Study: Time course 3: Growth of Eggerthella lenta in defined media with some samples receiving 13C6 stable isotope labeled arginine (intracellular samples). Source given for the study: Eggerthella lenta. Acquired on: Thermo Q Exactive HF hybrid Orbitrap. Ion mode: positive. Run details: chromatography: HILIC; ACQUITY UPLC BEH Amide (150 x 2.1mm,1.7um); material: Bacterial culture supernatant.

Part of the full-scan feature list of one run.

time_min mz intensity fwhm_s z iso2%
5.56 200.1849 3.0e4 6 - -
5.57 90.0551 3.8e5 15 - -
5.57 197.1295 3.7e4 19 - -
5.59 90.0915 2.1e5 5 - -
5.59 230.2477 4.9e4 3 - -
5.59 133.9271 4.1e4 11 - -
5.59 129.0659 3.1e4 34 - -
5.60 198.1949 8.1e4 17 - -
5.60 183.9853 7.9e4 5 - -
5.60 96.9612 6.6e4 18 - -
5.60 156.1498 3.9e4 14 - -
5.60 74.0714 3.8e4 5 - -
5.60 198.2371 3.3e4 4 - -
5.60 157.0974 2.9e4 21 - -
5.61 144.9757 8.9e4 17 - -
5.61 217.0981 8.5e4 71 - -
5.61 194.1181 4.3e4 41 - -
5.61 606.8719 4.1e4 5 - -
5.61 198.1342 3.4e4 12 - -
5.61 536.1658 3.3e4 8 - -
5.61 188.1290 2.9e4 6 - -
5.62 195.9936 3.9e4 18 - -
5.62 154.0445 2.9e4 7 - -
5.63 60.0576 1.2e5 5 - -
5.63 213.2075 8.6e4 4 - -
5.63 277.8603 5.0e4 18 - -
5.63 104.9591 4.1e4 6 - -
5.63 320.8841 3.7e4 28 - -
5.63 141.9287 3.0e4 8 - -
5.63 84.0809 1.2e5 7 - -
5.63 196.1192 6.4e4 12 - -
5.63 151.0967 2.9e4 16 - -
5.64 198.1769 2.6e5 23 - -
5.65 214.1452 2.7e5 3 - -
5.65 130.0977 2.0e5 4 - -
5.65 196.1800 2.0e5 14 - -
5.65 135.1145 9.3e4 5 - -
5.65 112.0871 4.9e4 4 - -
5.65 234.9563 3.7e4 8 - -
5.65 154.1228 3.2e4 19 - -
5.65 159.9734 3.1e4 6 - -
5.65 80.0496 2.9e4 10 - -
5.66 214.1157 1.2e5 18 - -
5.66 197.1679 8.9e4 12 - -
5.66 141.9653 8.9e4 12 - -
5.66 239.1496 4.3e4 16 - -
5.66 313.9291 3.6e4 10 - -
5.66 354.7696 3.1e4 8 - -
5.68 214.0705 3.9e5 6 - -
5.68 196.1836 1.0e5 68 - -
5.68 196.1529 8.7e4 8 - -
5.68 231.1029 5.8e4 4 - -
5.68 214.2049 5.3e4 24 - -
5.68 141.9485 3.8e4 5 - -
5.69 98.0602 7.0e4 31 - -
5.69 371.3159 4.6e4 13 - -
5.69 209.0923 4.5e4 17 - -
5.69 99.0554 4.3e4 41 - -
5.69 200.0750 4.1e4 6 - -
5.69 106.0864 3.7e4 24 - -
5.69 146.0601 3.0e4 4 - -
5.70 117.1023 1.0e5 52 - -
5.70 200.0743 5.7e4 17 - -
5.70 78.0422 4.9e4 5 - -
5.70 165.1390 3.3e4 6 - -
5.70 195.4000 3.1e4 4 - -
5.70 198.2368 3.1e4 7 - -
5.70 157.0197 3.1e4 11 - -
5.70 210.1848 3.0e4 10 - -
5.71 126.0552 3.2e4 13 - -
5.71 99.0139 6.9e4 16 - -
5.71 214.1313 6.2e4 18 - -
5.71 208.1699 3.5e4 12 - -
5.72 343.2121 3.9e4 61 - -
5.72 225.2052 3.9e4 5 - -
5.73 214.1514 1.6e5 5 - -
5.73 215.1030 1.3e5 21 - -
5.73 214.1266 9.7e4 4 - -
5.73 198.1957 9.0e4 20 - -
5.73 144.9889 8.2e4 15 - -
5.73 294.1735 5.0e4 34 - -
5.73 112.0507 4.6e4 9 - -
5.73 146.9874 4.6e4 9 - -
5.73 213.8680 4.1e4 5 - -
5.73 307.9003 3.2e4 11 - -
5.74 150.0585 1.3e5 49 - -
5.74 214.0497 5.8e4 7 - -
5.74 115.0948 3.6e4 42 - -
5.74 518.3175 3.0e4 7 - -
5.76 158.0350 4.8e4 20 - -
5.76 437.7965 3.9e4 23 - -
5.76 118.0693 3.7e4 5 - -
5.76 291.8846 3.0e4 11 - -
5.77 214.0603 1.3e5 5 - -
5.77 196.2204 7.2e4 23 - -
5.77 354.7696 3.5e4 7 - -
5.77 462.1468 3.2e4 15 - -
5.78 214.1478 3.2e5 36 - -
5.78 74.1084 5.1e4 14 - -
5.79 143.9593 1.7e5 28 - -
